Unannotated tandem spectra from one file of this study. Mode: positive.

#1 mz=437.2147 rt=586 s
70.065 : 10; 99.091 : 5; 110.071 : 100; 158.090 : 5; 159.113 : 14; 175.119 : 11; 187.107 : 11; 218.013 : 5; 257.969 : 5; 259.116 : 5; 280.173 : 6; 306.155 : 19; 321.155 : 6; 324.163 : 14; 325.869 : 5; 338.180 : 75; 339.183 : 9; 341.105 : 5; 344.162 : 6; 344.665 : 5; 350.144 : 5; 393.033 : 6

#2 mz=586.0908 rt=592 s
174.021 : 53; 186.119 : 25; 218.011 : 100; 239.105 : 11; 273.007 : 19; 278.032 : 15; 318.137 : 11; 326.065 : 19; 343.065 : 12; 354.084 : 26; 392.071 : 20; 397.064 : 35; 397.981 : 11; 398.075 : 60; 398.973 : 11; 406.023 : 36; 407.031 : 59; 447.248 : 10; 483.678 : 10; 491.812 : 12; 492.761 : 16; 582.802 : 27

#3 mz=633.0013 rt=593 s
164.148 : 10; 203.053 : 100; 204.054 : 11; 251.945 : 9; 293.016 : 9; 314.980 : 20; 341.039 : 12; 357.033 : 12; 364.023 : 17; 365.027 : 51; 371.046 : 11; 372.974 : 9; 423.995 : 7; 424.171 : 8; 429.063 : 25; 444.724 : 14; 444.984 : 48; 446.043 : 6; 539.177 : 12; 539.822 : 14; 554.021 : 8; 555.979 : 11

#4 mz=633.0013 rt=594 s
118.083 : 37; 201.026 : 15; 203.052 : 100; 232.169 : 18; 232.986 : 27; 258.139 : 19; 327.043 : 19; 339.673 : 35; 350.664 : 29; 357.034 : 20; 364.026 : 24; 365.024 : 66; 372.975 : 22; 384.973 : 13; 433.674 : 21; 444.989 : 75; 445.038 : 22; 473.058 : 30; 473.079 : 22; 553.029 : 15; 557.311 : 25; 632.998 : 17

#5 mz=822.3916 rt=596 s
428.002 : 9; 436.958 : 9; 437.959 : 5; 447.093 : 8; 478.145 : 7; 503.171 : 6; 538.037 : 6; 541.633 : 12; 549.954 : 12; 582.128 : 7; 582.984 : 17; 612.224 : 9; 618.014 : 6; 618.134 : 5; 626.964 : 7; 634.378 : 100; 635.000 : 10; 635.374 : 14; 653.957 : 5; 662.931 : 14; 674.319 : 7; 822.393 : 30

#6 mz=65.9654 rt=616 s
65.038 : 12; 65.966 : 100; 65.996 : 2; 66.032 : 15

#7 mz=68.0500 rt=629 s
40.019 : 21; 41.039 : 100; 42.035 : 14; 46.239 : 5; 51.940 : 23; 68.050 : 46

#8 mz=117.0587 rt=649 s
44.993 : 19; 55.934 : 7; 56.942 : 4; 57.053 : 2; 59.930 : 2; 60.987 : 10; 67.934 : 4; 71.069 : 2; 71.930 : 100; 72.937 : 85; 72.987 : 13; 75.925 : 4; 84.938 : 8; 88.932 : 28; 88.983 : 3; 90.046 : 6; 117.057 : 12

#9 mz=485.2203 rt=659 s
111.050 : 4; 135.041 : 5; 147.114 : 7; 171.075 : 3; 198.024 : 3; 211.136 : 3; 231.051 : 4; 243.090 : 4; 285.128 : 4; 290.097 : 4; 292.013 : 6; 296.108 : 3; 308.069 : 12; 309.072 : 34; 310.070 : 5; 361.200 : 4; 367.668 : 8; 397.855 : 5; 425.215 : 3; 465.041 : 4; 468.881 : 6; 485.217 : 100

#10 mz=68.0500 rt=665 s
41.039 : 55; 51.940 : 8; 68.050 : 100

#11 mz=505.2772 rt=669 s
129.101 : 75; 137.961 : 32; 147.063 : 31; 167.093 : 50; 187.139 : 98; 253.874 : 49; 259.091 : 51; 260.163 : 65; 273.940 : 83; 296.075 : 35; 331.168 : 69; 358.161 : 41; 365.934 : 47; 374.690 : 57; 380.682 : 61; 388.147 : 97; 419.738 : 100; 430.208 : 73; 431.122 : 45; 435.215 : 36; 451.013 : 51; 469.141 : 72

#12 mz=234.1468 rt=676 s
53.939 : 26; 62.990 : 19; 67.935 : 22; 99.080 : 18; 105.000 : 38; 109.053 : 36; 109.064 : 17; 110.059 : 18; 113.906 : 13; 116.961 : 12; 130.067 : 35; 130.084 : 33; 133.090 : 25; 144.952 : 27; 146.969 : 17; 152.070 : 20; 174.104 : 23; 188.138 : 29; 189.033 : 22; 193.906 : 15; 216.096 : 13; 234.145 : 100

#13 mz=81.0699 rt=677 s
44.980 : 47; 47.969 : 33; 53.038 : 66; 62.962 : 100; 62.982 : 79; 79.053 : 58; 79.078 : 4; 81.069 : 17

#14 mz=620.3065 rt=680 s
110.071 : 6; 111.072 : 7; 129.101 : 16; 165.028 : 7; 267.056 : 10; 275.044 : 16; 287.094 : 8; 317.102 : 6; 352.059 : 18; 355.013 : 7; 355.048 : 7; 356.147 : 15; 391.233 : 42; 432.230 : 19; 457.169 : 8; 461.224 : 9; 517.261 : 28; 532.056 : 26; 558.041 : 7; 577.105 : 7; 587.342 : 13; 620.300 : 100

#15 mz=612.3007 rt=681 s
171.079 : 5; 196.021 : 3; 217.078 : 7; 251.140 : 4; 287.101 : 13; 288.104 : 4; 297.090 : 5; 313.125 : 3; 330.172 : 4; 346.166 : 11; 347.014 : 6; 348.188 : 100; 357.068 : 6; 390.963 : 5; 402.976 : 5; 456.206 : 5; 464.947 : 4; 476.109 : 5; 492.715 : 11; 497.218 : 5; 554.173 : 5; 572.503 : 7

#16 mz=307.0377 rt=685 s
91.056 : 5; 114.000 : 4; 139.978 : 8; 146.988 : 14; 157.989 : 9; 178.041 : 5; 189.994 : 29; 191.001 : 38; 204.059 : 9; 207.018 : 5; 214.030 : 9; 216.009 : 69; 221.086 : 9; 232.040 : 11; 233.035 : 100; 245.085 : 16; 257.036 : 7; 261.078 : 11; 263.096 : 45; 271.065 : 5; 275.046 : 26; 289.075 : 14

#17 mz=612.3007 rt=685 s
86.062 : 5; 138.053 : 5; 171.071 : 6; 287.099 : 8; 340.698 : 5; 348.007 : 5; 348.187 : 100; 349.194 : 5; 357.074 : 6; 357.721 : 19; 363.082 : 6; 396.216 : 6; 398.068 : 5; 456.012 : 6; 456.203 : 6; 470.750 : 7; 472.751 : 6; 479.754 : 23; 480.259 : 10; 493.051 : 9; 557.750 : 7; 577.070 : 6

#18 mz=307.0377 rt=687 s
146.988 : 25; 157.989 : 16; 161.049 : 6; 164.013 : 6; 189.994 : 45; 191.001 : 31; 204.056 : 9; 207.019 : 9; 214.029 : 5; 216.010 : 88; 221.084 : 29; 232.042 : 24; 233.036 : 100; 245.084 : 18; 251.145 : 5; 257.036 : 8; 261.083 : 8; 263.097 : 43; 271.063 : 6; 275.045 : 35; 289.075 : 29; 289.112 : 5

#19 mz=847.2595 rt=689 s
274.037 : 10; 275.044 : 10; 280.086 : 9; 287.098 : 10; 361.107 : 7; 393.085 : 6; 419.091 : 6; 478.133 : 6; 539.160 : 14; 566.118 : 7; 582.149 : 4; 583.093 : 13; 583.145 : 100; 584.147 : 15; 613.105 : 6; 639.058 : 4; 641.310 : 7; 680.198 : 10; 715.103 : 5; 792.582 : 8; 792.993 : 6; 840.260 : 6

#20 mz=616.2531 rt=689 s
147.074 : 6; 197.126 : 6; 287.097 : 100; 288.104 : 5; 309.079 : 4; 318.148 : 12; 338.142 : 5; 352.141 : 14; 353.003 : 4; 353.028 : 4; 391.076 : 5; 414.103 : 5; 440.092 : 10; 541.026 : 4; 555.200 : 9; 556.170 : 4; 557.088 : 5; 572.251 : 6; 586.225 : 4; 598.170 : 11; 598.583 : 4; 616.261 : 7

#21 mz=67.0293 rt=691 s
40.018 : 85; 41.040 : 100; 41.209 : 25; 49.987 : 98; 50.013 : 4; 65.063 : 10; 67.030 : 64

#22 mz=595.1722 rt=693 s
130.047 : 13; 157.097 : 8; 259.005 : 12; 297.109 : 10; 309.079 : 100; 310.082 : 8; 325.055 : 7; 330.095 : 7; 330.159 : 7; 331.051 : 12; 331.081 : 6; 332.147 : 8; 356.071 : 9; 444.980 : 9; 464.061 : 10; 478.273 : 47; 515.089 : 9; 530.772 : 10; 551.291 : 9; 566.283 : 16; 579.968 : 14; 595.174 : 71

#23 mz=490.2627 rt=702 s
104.107 : 53; 106.046 : 49; 131.108 : 60; 199.115 : 100; 210.086 : 61; 270.875 : 47; 274.187 : 67; 287.097 : 67; 297.125 : 45; 311.027 : 57; 316.156 : 50; 382.977 : 35; 403.186 : 35; 413.210 : 55; 421.188 : 92; 443.054 : 51; 445.062 : 40; 446.138 : 35; 453.167 : 74; 473.145 : 54; 481.654 : 72; 490.265 : 65

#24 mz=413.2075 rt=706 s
44.050 : 100; 70.066 : 58; 83.021 : 29; 110.072 : 46; 112.083 : 18; 129.105 : 22; 181.977 : 22; 193.965 : 29; 195.105 : 16; 200.125 : 36; 213.122 : 54; 230.114 : 17; 237.074 : 36; 255.985 : 16; 275.882 : 20; 277.214 : 30; 298.033 : 16; 333.786 : 16; 336.998 : 18; 352.159 : 23; 396.175 : 23; 413.213 : 54

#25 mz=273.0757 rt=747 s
56.049 : 33; 70.959 : 38; 84.083 : 46; 84.960 : 49; 94.976 : 28; 97.074 : 45; 98.986 : 33; 111.009 : 24; 112.987 : 21; 120.884 : 47; 132.903 : 52; 139.990 : 18; 153.997 : 18; 162.093 : 33; 164.874 : 100; 181.863 : 30; 185.055 : 52; 208.900 : 21; 209.086 : 28; 213.916 : 35; 222.870 : 27; 255.166 : 29

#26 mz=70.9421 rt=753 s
42.035 : 36; 43.055 : 52; 53.940 : 100; 54.036 : 12; 55.650 : 2; 56.052 : 47; 65.966 : 24; 65.985 : 3; 69.054 : 27; 70.942 : 36

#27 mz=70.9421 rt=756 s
41.028 : 17; 42.034 : 62; 43.019 : 59; 43.055 : 6; 53.941 : 27; 55.935 : 100

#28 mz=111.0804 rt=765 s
43.018 : 7; 55.017 : 3; 55.036 : 6; 56.965 : 14; 58.063 : 12; 64.971 : 36; 65.983 : 20; 66.035 : 19; 66.986 : 72; 67.021 : 21; 68.982 : 14; 68.997 : 9; 69.935 : 29; 69.983 : 100; 70.942 : 38; 70.980 : 5; 81.938 : 25; 82.052 : 22; 83.059 : 19; 93.064 : 4

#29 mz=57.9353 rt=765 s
41.040 : 14; 41.055 : 2; 42.035 : 30; 43.041 : 13; 44.049 : 9; 57.935 : 100

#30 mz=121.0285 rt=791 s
52.036 : 3; 65.058 : 100; 67.048 : 5; 93.054 : 24; 94.061 : 24

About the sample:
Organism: Homo sapiens
Acquired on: 6545 Q-TOF LC/MS
Title: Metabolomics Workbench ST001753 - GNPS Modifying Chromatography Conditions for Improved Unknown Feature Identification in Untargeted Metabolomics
